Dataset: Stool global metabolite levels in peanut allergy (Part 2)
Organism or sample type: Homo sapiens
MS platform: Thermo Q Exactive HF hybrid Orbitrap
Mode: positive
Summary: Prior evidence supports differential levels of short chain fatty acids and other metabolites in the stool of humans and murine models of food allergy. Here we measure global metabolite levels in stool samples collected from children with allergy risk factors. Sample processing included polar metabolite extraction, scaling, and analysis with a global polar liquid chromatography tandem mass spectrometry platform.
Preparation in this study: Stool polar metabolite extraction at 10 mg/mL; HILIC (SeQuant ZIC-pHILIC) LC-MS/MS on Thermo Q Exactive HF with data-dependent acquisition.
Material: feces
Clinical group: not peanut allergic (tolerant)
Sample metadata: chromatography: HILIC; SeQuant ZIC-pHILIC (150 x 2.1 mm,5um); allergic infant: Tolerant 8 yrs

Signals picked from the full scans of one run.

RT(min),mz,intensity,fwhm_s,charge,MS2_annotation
15.61,252.1708,1.8e6,21,-,
15.74,104.1075,6.1e6,26,1,
15.74,132.1022,8.0e5,24,-,
15.80,131.1182,1.9e6,24,1,
15.82,147.1130,2.2e6,27,1,C6H15N2O2+
15.87,74.0972,5.8e6,28,1,
15.91,136.0971,9.2e5,38,1,
16.04,90.0920,2.3e6,38,-,
16.04,183.1132,7.1e5,48,-,
16.06,187.1080,1.2e6,21,1,
16.19,175.1444,1.0e6,17,1,
16.21,219.1706,7.7e5,17,1,
16.26,253.1548,1.7e6,21,1,
16.26,166.1076,1.4e6,28,1,
16.35,144.9824,9.7e5,569,-,
16.37,265.1119,1.7e6,32,1,
16.50,122.0815,5.1e6,43,1,
16.50,203.1506,1.6e6,21,1,
16.52,238.1551,4.0e6,27,1,
16.59,223.1443,3.0e6,27,1,
16.59,123.0920,1.0e6,31,1,
16.74,205.1549,9.1e6,22,1,
16.87,147.1130,1.3e6,21,1,
16.92,88.0764,1.1e6,38,-,
16.94,298.1874,3.1e6,21,1,
17.00,138.0915,1.6e6,43,1,
17.00,121.0652,1.4e6,43,-,
17.02,215.6550,3.8e6,21,2,
17.20,213.1236,1.2e6,31,1,
17.24,209.1288,1.6e6,18,-,
17.26,128.9538,1.7e6,234,-,
17.28,189.1599,4.0e6,21,1,
17.32,239.1391,9.5e6,22,1,
17.50,204.1345,1.0e7,36,1,
17.59,133.0974,3.1e6,24,1,
17.61,185.1399,3.9e6,28,1,
17.61,116.0710,9.3e5,23,1,
17.67,191.1392,2.2e6,19,1,
18.08,246.1814,5.7e6,25,1,
18.08,90.0920,8.1e5,49,1,
18.30,161.1286,3.0e6,30,-,
18.30,319.1613,1.5e6,28,1,C12H23N4O6+
18.55,175.1444,7.6e5,21,1,
18.86,112.0873,7.8e6,54,1,
18.92,72.0815,7.6e6,35,1,
19.13,191.1179,3.4e6,70,-,
19.15,204.1345,6.9e5,26,1,
19.27,255.0975,5.5e6,41,1,
19.27,123.0556,1.8e6,38,1,
19.29,147.1129,3.5e7,22,-,
19.29,169.0950,1.9e6,19,1,
19.35,130.0864,5.0e6,22,1,
19.35,148.1162,2.3e6,21,1,
19.35,84.0815,1.4e6,38,1,
19.37,155.1272,1.4e6,18,-,
19.37,132.1134,1.3e6,23,1,
19.58,146.1177,5.0e6,29,-,
20.20,164.0670,1.6e6,664,1,
20.29,100.1126,3.8e6,59,-,
20.31,175.1191,5.6e7,31,1,
20.43,185.1273,8.2e6,30,-,
22.32,144.0810,2.1e6,133,-,
22.32,161.1075,1.7e6,119,-,
23.03,123.0407,1.8e6,746,1,
23.63,139.0180,2.0e6,745,-,
25.34,104.1268,1.0e6,396,-,
25.75,87.1004,7.7e5,397,1,
26.30,128.9538,5.8e6,98,1,
26.30,168.9462,1.3e6,88,-,
27.32,144.9277,1.2e6,16,-,
27.37,84.9120,1.1e6,26,-,
27.62,78.9564,1.6e6,52,-,
27.64,250.0510,2.2e6,44,-,
27.69,176.8755,2.4e7,24,1,
27.69,160.9015,5.7e6,36,1,
27.69,138.9196,2.8e6,26,-,
27.69,338.8320,8.8e5,18,-,
27.69,232.8420,7.6e5,16,-,
27.73,96.9283,4.5e6,27,-,
27.73,79.9904,1.5e6,26,1,
27.75,94.9302,2.7e7,27,-,
27.75,276.8314,1.0e6,19,-,
28.32,144.9277,9.6e5,30,-,
